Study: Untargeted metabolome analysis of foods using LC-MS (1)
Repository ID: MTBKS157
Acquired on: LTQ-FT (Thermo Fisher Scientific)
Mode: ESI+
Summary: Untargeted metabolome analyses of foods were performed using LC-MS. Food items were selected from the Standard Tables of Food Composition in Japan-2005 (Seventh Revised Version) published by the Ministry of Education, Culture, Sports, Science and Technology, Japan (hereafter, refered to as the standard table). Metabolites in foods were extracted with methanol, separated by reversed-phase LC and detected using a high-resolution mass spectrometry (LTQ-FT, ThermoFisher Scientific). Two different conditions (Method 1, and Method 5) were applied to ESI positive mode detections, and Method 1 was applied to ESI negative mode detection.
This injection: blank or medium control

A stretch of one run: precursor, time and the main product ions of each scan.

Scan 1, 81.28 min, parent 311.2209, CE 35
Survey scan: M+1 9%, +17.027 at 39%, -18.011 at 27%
strong (>30%): 293.2080
medium (5-30%): 253.0274 275.2975
weak (<5%): 195.0279 197.0180 210.9438 225.2501 237.0744 239.0914 251.1838

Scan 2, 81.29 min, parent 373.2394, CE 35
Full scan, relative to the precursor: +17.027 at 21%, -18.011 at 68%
strong (>30%): 279.2391 337.3293 355.3986
medium (5-30%): 161.0065 172.9778 281.2391 319.3900 327.3751 342.3158 354.7226

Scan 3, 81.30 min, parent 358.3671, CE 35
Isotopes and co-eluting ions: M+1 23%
strong (>30%): 296.2998 314.3922 327.1049
medium (5-30%): 105.9144 148.8656 221.1467 309.1155 312.2473 332.6821 348.7589

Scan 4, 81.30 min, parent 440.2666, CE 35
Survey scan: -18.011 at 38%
strong (>30%): 422.2500
medium (5-30%): 201.2553 277.2845 351.0453 363.1826 366.1492 386.8913 399.0512 416.4036 421.2253

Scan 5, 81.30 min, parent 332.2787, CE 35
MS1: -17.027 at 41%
strong (>30%): 140.9226 147.1078 159.0762 219.0932 226.9143 261.0240 272.2256 279.1578 295.9670 300.9872

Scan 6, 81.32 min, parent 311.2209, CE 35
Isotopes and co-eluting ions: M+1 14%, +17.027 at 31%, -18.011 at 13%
strong (>30%): 293.1663
medium (5-30%): 253.1648 275.2263
weak (<5%): 163.0598 169.1367 183.1176 211.2311 227.1385 239.0629

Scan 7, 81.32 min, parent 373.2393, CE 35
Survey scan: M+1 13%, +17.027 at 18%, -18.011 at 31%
strong (>30%): 279.3456 355.1463
medium (5-30%): 182.8154 201.0851 265.1676 281.2319 311.3769 327.0745 337.3642 351.9991

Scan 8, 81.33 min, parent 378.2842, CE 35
strong (>30%): 332.3438 360.2822 361.3530
medium (5-30%): 147.0898 167.1694 204.2239 254.2836 289.2229 301.7797 342.8361

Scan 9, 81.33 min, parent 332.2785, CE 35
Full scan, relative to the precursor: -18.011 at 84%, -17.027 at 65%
strong (>30%): 197.1952 314.0312 315.1766
medium (5-30%): 169.0702 234.9883 240.1782 251.2044 259.3230 262.2701 311.3157

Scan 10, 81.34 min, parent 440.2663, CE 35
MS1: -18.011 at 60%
strong (>30%): 184.9164 334.2421 376.2086 421.2592 422.2030
medium (5-30%): 232.8980 251.0674 300.7989 386.8422 399.3575

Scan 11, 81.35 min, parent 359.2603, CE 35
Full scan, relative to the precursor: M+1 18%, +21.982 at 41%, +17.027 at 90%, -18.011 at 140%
strong (>30%): 341.3055
medium (5-30%): 251.2952
weak (<5%): 247.2571 265.2914 323.0948 342.1653

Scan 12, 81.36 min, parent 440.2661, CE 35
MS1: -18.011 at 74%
strong (>30%): 422.1556
medium (5-30%): 189.1848 225.2584 323.2009 330.2747 353.3122 394.3542 404.8882 418.1999 419.2794

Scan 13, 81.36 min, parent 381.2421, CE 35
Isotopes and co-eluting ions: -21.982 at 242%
strong (>30%): 363.2840
medium (5-30%): 289.2533 321.2511 335.2828 350.1159
weak (<5%): 265.1456 267.1378 293.3526 307.2485 316.3512

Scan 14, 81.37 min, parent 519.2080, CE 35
strong (>30%): 250.1701 425.8416 483.1349 500.3392 501.3810 503.1526 509.8498
medium (5-30%): 207.1628 281.2292 490.8589

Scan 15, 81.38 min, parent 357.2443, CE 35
strong (>30%): 339.3077
medium (5-30%): 297.2321 315.9535
weak (<5%): 156.8690 163.1023 252.9997 312.2200 313.3741 314.7405 322.9673

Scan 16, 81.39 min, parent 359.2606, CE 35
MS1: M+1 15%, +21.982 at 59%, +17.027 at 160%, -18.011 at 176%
strong (>30%): 341.3769
medium (5-30%): 105.9223 251.2776 265.2051
weak (<5%): 163.1304 182.9557 216.9623 233.2467 345.2290

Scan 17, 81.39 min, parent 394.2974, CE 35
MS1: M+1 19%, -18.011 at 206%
strong (>30%): 341.3830 359.2691 376.3046 377.1585
medium (5-30%): 237.0844 297.2166 300.0118 326.9304 345.1028 353.1374

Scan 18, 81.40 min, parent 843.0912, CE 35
strong (>30%): 237.7710 720.4667 778.3092 796.2130 806.7426 821.5018
medium (5-30%): 777.2109

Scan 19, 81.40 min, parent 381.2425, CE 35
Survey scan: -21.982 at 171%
strong (>30%): 363.2672
medium (5-30%): 258.1136 281.3156 309.0701 337.3149 371.8180
weak (<5%): 197.2436

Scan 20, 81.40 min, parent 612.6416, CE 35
strong (>30%): 357.0674 399.2609 430.8112 487.2560 505.8287 559.6556 589.2578 595.4118
medium (5-30%): 565.7975 594.3519

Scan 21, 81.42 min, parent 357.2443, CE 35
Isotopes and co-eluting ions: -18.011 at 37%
strong (>30%): 341.3349
medium (5-30%): 265.2929 314.3424
weak (<5%): 247.2010 323.2375

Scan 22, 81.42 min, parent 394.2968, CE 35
strong (>30%): 257.0946 341.2663 375.8316 376.9066
medium (5-30%): 345.3654 350.3083 353.2036 358.7227 370.7065 379.2848

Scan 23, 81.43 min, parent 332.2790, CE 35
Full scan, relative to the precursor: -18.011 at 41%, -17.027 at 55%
strong (>30%): 279.3277 283.1114 301.1134 313.9958 314.8687
medium (5-30%): 179.0071 187.0614 261.2299 286.2967 297.1031

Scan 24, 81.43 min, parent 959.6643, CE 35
strong (>30%): 467.2925 687.5245

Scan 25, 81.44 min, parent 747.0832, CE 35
strong (>30%): 487.7630 508.3300 615.2883 643.2011 682.0718 706.1065 729.6221
medium (5-30%): 399.2999 471.1381 579.3497

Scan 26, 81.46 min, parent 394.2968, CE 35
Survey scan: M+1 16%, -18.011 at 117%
strong (>30%): 341.3002 345.0484 376.2571
medium (5-30%): 271.3137 302.3230 325.1586 327.0413 339.1322 362.9796 377.2610

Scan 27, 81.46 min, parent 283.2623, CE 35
strong (>30%): 265.1896
medium (5-30%): 225.1187 247.2115
weak (<5%): 94.9273 135.0242 148.8819 151.1429 213.1800 223.2682 237.1855

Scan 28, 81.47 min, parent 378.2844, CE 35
strong (>30%): 262.2039 289.1301 343.2434 360.1928 361.1796
medium (5-30%): 137.1217 143.8683 174.9895 279.1138

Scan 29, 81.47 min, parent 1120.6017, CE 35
strong (>30%): 824.3060 990.1099

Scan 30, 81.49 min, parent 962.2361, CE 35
strong (>30%): 704.2396 783.8132 881.7604 918.3793 943.4604
medium (5-30%): 842.1089

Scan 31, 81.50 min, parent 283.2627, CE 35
strong (>30%): 247.1940 265.1826
medium (5-30%): 149.1510 183.0772 225.0934
weak (<5%): 135.0993 165.2089 177.1198 213.1443 241.1635

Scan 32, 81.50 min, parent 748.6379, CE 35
strong (>30%): 663.2384 726.1766 730.7291
medium (5-30%): 269.2441 590.4646 591.0914 617.4412 683.9437 686.4062 729.2892

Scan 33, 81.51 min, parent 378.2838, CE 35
strong (>30%): 289.0005 360.1957 361.0676
medium (5-30%): 144.9958 216.1933 217.2013 305.0468 325.1609 343.3877 346.8157

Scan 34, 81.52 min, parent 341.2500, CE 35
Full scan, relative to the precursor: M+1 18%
strong (>30%): 325.1982
medium (5-30%): 307.1640

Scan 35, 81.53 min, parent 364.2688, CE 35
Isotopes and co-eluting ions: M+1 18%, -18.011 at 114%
strong (>30%): 318.9336 328.2939 346.0654 347.1324
medium (5-30%): 151.1516 189.0697 295.1769 297.1096 314.9301 320.0477

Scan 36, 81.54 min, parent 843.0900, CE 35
strong (>30%): 321.1382 466.9607 560.2566 750.8785 771.3887 835.2092
medium (5-30%): 543.0593

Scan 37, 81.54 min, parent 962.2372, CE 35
strong (>30%): 678.6114 689.6572 916.4034 944.1950 947.5917
medium (5-30%): 770.6540 950.8123

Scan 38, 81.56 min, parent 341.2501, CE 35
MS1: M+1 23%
strong (>30%): 323.2601
weak (<5%): 135.0320 147.0079 161.1156 247.2876 305.2655

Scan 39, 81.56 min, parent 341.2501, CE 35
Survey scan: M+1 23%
strong (>30%): 325.2187
medium (5-30%): 307.1768
weak (<5%): 294.1061

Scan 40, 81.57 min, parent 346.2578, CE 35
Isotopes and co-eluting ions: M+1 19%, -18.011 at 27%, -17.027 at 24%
strong (>30%): 217.2033 227.0635 251.2313 275.0908 293.2457 297.2343 311.1817 315.0489 328.1620 329.2824

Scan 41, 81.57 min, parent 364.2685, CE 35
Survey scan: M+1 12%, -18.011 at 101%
strong (>30%): 277.1505 345.9964 346.9830
medium (5-30%): 137.1167 155.0768 217.2282 247.1273 295.3686 313.3111 324.1075

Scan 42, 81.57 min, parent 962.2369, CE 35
strong (>30%): 655.9271 744.1779 940.7822

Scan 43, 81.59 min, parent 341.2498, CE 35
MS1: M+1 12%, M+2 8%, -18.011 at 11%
strong (>30%): 323.2578
medium (5-30%): 247.2199
weak (<5%): 135.0162 305.2954

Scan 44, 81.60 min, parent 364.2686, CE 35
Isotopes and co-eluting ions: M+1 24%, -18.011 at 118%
strong (>30%): 346.0117
medium (5-30%): 177.2041 213.0315 255.0876 277.2881 295.1445 323.0717 328.3143 329.2141 347.0731

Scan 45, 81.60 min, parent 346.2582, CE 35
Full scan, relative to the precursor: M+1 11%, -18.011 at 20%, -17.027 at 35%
strong (>30%): 225.0672 235.2806 275.1491 293.2029 327.7530 328.3574 329.0455
medium (5-30%): 211.0975 249.0909 300.0330

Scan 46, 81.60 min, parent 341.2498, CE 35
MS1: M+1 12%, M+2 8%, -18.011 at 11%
strong (>30%): 325.2089
weak (<5%): 307.3124

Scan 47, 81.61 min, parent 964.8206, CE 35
strong (>30%): 582.3512 603.2530 727.3104 781.2815 862.5759 926.3105

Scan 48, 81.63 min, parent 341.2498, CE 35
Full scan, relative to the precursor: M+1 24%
strong (>30%): 323.2363
weak (<5%): 135.1018 147.0907 149.0225 160.9956 165.1495 175.0095 217.0067 247.3055 299.2219

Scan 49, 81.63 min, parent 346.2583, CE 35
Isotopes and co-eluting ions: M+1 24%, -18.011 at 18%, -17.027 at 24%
strong (>30%): 275.2157 293.1944 328.2212 329.1194
medium (5-30%): 175.0345 183.0286 217.0089 235.0339 251.2046 311.2263

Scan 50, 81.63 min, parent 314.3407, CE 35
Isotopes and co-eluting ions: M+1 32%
strong (>30%): 296.3159
medium (5-30%): 297.2897
weak (<5%): 265.2747 272.7653 278.8369 283.0829

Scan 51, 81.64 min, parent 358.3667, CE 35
strong (>30%): 340.3796
medium (5-30%): 309.2511 326.8978
weak (<5%): 295.2347 315.2515 316.7159 321.0075 322.2164

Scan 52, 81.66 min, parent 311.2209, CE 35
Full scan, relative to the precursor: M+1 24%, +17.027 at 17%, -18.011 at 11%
strong (>30%): 293.1770
medium (5-30%): 275.1528
weak (<5%): 139.1293 181.1219 197.0885 225.1255 237.2831 253.0400 265.1697

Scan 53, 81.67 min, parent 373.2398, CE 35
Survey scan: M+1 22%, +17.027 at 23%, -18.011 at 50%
strong (>30%): 355.2484 364.4258
medium (5-30%): 174.8175 197.0161 219.0706 227.1156 261.2141 279.2776 309.2152 352.9433

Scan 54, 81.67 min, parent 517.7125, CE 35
strong (>30%): 319.2414 349.3795 353.9595 359.1447 441.2363 471.3669 474.2599 486.1043 495.3061 503.0222

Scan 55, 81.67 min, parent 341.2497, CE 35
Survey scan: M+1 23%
strong (>30%): 324.3055
medium (5-30%): 293.1107 311.1339
weak (<5%): 123.0865 146.9971 148.9474 217.2170 286.9554 325.2879

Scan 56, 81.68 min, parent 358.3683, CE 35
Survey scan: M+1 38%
strong (>30%): 340.3932
medium (5-30%): 322.9995 341.4195
weak (<5%): 295.1146 327.2000

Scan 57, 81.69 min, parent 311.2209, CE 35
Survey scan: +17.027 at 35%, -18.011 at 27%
strong (>30%): 293.2372
medium (5-30%): 253.1050 275.2554
weak (<5%): 211.1923 225.2441 251.0374

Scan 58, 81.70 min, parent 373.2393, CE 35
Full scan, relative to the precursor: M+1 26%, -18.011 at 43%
strong (>30%): 279.2277 355.2379
medium (5-30%): 174.9952 281.2207
weak (<5%): 239.1299 265.2881 301.8774 319.2116 332.2867 357.0291

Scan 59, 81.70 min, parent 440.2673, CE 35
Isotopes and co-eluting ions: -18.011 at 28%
strong (>30%): 422.2826
medium (5-30%): 127.0647 159.0521 192.9864 325.2546 383.0486 404.2879 405.1082 409.3773 425.2612

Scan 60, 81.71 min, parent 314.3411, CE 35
strong (>30%): 297.2832
medium (5-30%): 265.1669 269.0186 273.0696 283.1104 305.3345
weak (<5%): 137.1081 273.8339 278.1359 285.8922

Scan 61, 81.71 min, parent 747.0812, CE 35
strong (>30%): 390.9539 560.1422 590.3931 647.5904 661.4382 691.7373 692.5269 699.6308 728.5483
medium (5-30%): 478.4163

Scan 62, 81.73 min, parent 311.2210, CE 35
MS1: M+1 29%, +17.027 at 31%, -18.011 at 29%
strong (>30%): 293.2150
medium (5-30%): 253.1819 275.1996
weak (<5%): 195.2010 196.8931 251.1669 264.9231

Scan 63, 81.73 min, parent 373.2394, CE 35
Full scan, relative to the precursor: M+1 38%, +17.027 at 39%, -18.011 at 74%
strong (>30%): 279.2838 281.3014 355.2402
medium (5-30%): 174.8528 247.0064 265.1285 316.2642 327.1525 337.3024 354.4294

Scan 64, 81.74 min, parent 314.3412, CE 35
strong (>30%): 296.3103 297.2729
medium (5-30%): 269.0891 272.7231 278.0067 279.1545 283.2761
weak (<5%): 265.0711

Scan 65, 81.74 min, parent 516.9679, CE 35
strong (>30%): 498.4857 499.3441
medium (5-30%): 221.2056 325.3127 336.3813 467.1788 470.4958 471.3926 476.1540 485.0803

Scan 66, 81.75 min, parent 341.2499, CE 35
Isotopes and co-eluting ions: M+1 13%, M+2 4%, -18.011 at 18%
strong (>30%): 293.1709 324.2853
medium (5-30%): 248.2967 311.1235 325.1521
weak (<5%): 146.9294 206.1695 217.9984 297.1808 306.2514

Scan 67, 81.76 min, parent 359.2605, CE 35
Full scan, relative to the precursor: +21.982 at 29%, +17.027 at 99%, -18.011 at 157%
strong (>30%): 340.6818 341.3090
medium (5-30%): 251.1691
weak (<5%): 105.9966 165.0849 247.1768 255.0719 269.2733 310.1564

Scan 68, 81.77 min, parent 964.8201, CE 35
strong (>30%): 587.7917 681.7750 886.9155 946.6111
medium (5-30%): 332.8129 859.0831

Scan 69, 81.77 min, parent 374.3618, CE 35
strong (>30%): 356.3685
medium (5-30%): 280.1537 357.1377
weak (<5%): 207.0507 219.1760 266.3280 282.2887 325.0754 330.4068 343.2209

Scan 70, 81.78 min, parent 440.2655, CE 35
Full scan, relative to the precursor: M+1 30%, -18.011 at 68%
strong (>30%): 153.0768 277.0837 320.9586 386.7405 394.1967 404.9956 422.3940
medium (5-30%): 203.0639 353.2959 419.2408

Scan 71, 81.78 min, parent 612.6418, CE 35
strong (>30%): 538.2877 553.7797 566.7767 576.2508 577.0379 594.3504 595.1852 600.5978
medium (5-30%): 504.9717 538.9456

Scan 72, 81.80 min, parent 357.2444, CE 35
strong (>30%): 341.3967
medium (5-30%): 251.2525 265.2741 323.3183 350.3786
weak (<5%): 328.2108

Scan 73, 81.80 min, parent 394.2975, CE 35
strong (>30%): 341.3905 376.0790 377.3304
medium (5-30%): 150.9949 256.9315 305.1829 336.3013 340.7415 345.3886 367.2458

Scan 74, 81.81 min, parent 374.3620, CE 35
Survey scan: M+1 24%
strong (>30%): 326.3371 356.4145
medium (5-30%): 338.4084
weak (<5%): 357.3995

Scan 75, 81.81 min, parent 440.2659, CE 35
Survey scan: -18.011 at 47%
strong (>30%): 421.6544 422.3889
medium (5-30%): 178.9254 187.0808 281.3229 325.2314 341.7191 394.1906 403.9794 405.2747

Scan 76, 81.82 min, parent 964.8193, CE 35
strong (>30%): 582.1852 892.5320 946.6941 947.7678 948.5075
medium (5-30%): 542.4718

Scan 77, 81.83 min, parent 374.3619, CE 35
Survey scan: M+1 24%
strong (>30%): 118.0217 122.0628 211.0758 227.2653 233.2191 279.9087 294.2370 325.0854 342.9522
medium (5-30%): 329.7793

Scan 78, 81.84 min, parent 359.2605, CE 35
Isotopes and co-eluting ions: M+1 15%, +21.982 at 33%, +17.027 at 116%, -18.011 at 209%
strong (>30%): 341.2384
medium (5-30%): 251.2382 265.1978
weak (<5%): 247.1638 285.3245 315.3070 323.3232

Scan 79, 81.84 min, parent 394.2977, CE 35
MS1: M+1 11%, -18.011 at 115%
strong (>30%): 341.3443 359.1721 376.1429 377.1992
medium (5-30%): 245.1582 306.3206 312.8574 336.7952 345.2385 352.8496

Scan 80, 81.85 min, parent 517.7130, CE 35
strong (>30%): 468.2000 499.3851
medium (5-30%): 310.9496 344.1960 372.1883 407.3460 417.3823 440.4282 448.0082 474.8497

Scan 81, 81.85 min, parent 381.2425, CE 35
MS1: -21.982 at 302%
strong (>30%): 363.2600
medium (5-30%): 223.0474 321.1801 345.7208
weak (<5%): 251.1405 293.9768 335.1888 337.1534 343.3456 356.8262

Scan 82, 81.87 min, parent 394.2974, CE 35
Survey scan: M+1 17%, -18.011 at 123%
strong (>30%): 271.0810 326.3346 327.2474 358.7556 362.9297 364.9436 375.7713 377.4158
medium (5-30%): 300.2002 345.3585

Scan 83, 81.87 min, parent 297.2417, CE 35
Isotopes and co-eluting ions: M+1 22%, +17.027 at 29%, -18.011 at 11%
strong (>30%): 279.1547
medium (5-30%): 239.1927 261.2724
weak (<5%): 169.0067 196.9910 207.1155 237.1850 243.2525 253.0465 281.2038

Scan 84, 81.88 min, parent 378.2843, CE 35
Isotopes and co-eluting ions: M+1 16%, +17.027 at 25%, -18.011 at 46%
strong (>30%): 360.9740
medium (5-30%): 160.0434 178.8539
weak (<5%): 266.0505

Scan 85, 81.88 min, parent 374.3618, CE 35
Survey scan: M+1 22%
strong (>30%): 326.3428 327.4058 357.3379
medium (5-30%): 122.0521 339.2058
weak (<5%): 358.3697

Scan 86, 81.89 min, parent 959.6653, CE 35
strong (>30%): 366.6742 824.8523 913.3801
medium (5-30%): 296.9315 841.5379 949.8010

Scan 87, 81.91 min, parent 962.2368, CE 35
strong (>30%): 544.4736 695.1366 698.6841 823.8199 879.7436 915.9411
medium (5-30%): 361.7279 402.4427 447.9738 938.4061

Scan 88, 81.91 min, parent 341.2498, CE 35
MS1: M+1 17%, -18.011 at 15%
strong (>30%): 324.4029
medium (5-30%): 293.1316 310.9328 323.2471
weak (<5%): 189.0595 203.0680 295.3275 306.1003 306.9880 325.3482

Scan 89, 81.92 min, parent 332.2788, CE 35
strong (>30%): 110.9929 287.2766 297.0730 314.2197 322.9698

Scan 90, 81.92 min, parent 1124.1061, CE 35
strong (>30%): 457.3007 666.4899 704.5953 1105.9135

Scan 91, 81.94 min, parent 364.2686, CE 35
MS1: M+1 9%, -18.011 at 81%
strong (>30%): 211.0921 346.0750
medium (5-30%): 143.0904 149.0637 195.1538 237.1441 265.1941 313.2377 319.0731 334.2944

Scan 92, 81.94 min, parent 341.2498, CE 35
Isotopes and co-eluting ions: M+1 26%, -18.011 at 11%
strong (>30%): 325.2891
medium (5-30%): 307.1986
weak (<5%): 294.1645

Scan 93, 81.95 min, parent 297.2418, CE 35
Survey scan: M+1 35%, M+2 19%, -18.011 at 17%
strong (>30%): 279.2748
medium (5-30%): 149.0544 197.0049 251.2399
weak (<5%): 200.9962 205.1837 208.2201 221.0952 237.1747 280.0367

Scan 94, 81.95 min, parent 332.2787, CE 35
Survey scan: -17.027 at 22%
strong (>30%): 253.2609 313.8671 314.8767 318.3713
medium (5-30%): 136.9505 267.2761 283.0187 298.3439 301.1553 323.0917

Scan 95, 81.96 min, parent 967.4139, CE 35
strong (>30%): 365.8864 468.4205 811.6588 933.6140 949.1780
medium (5-30%): 778.2845 840.8770 846.8762 912.1929 931.3190

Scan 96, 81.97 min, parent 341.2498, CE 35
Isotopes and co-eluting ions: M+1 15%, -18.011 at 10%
strong (>30%): 323.3588
weak (<5%): 146.8822 245.2581 299.2049 305.1856

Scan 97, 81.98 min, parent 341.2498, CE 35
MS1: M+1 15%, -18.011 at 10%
strong (>30%): 325.2767
medium (5-30%): 307.3579

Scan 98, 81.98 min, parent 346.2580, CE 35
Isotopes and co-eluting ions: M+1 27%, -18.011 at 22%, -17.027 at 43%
strong (>30%): 275.2182 311.2014 314.9853 327.6754 328.2976 329.0624
medium (5-30%): 109.0334 239.2106 240.9467 255.1258

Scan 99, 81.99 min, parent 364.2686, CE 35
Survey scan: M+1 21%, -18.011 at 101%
strong (>30%): 328.1227 346.1463 347.1388
medium (5-30%): 125.0796 144.9435 168.8272 297.3260 314.9525 328.9348 333.1859

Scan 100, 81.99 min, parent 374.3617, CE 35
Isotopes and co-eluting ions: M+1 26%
strong (>30%): 357.3842
medium (5-30%): 295.3358 330.7894 339.1526 340.0063
weak (<5%): 242.7547 312.3091 316.8328 338.3483 360.1154
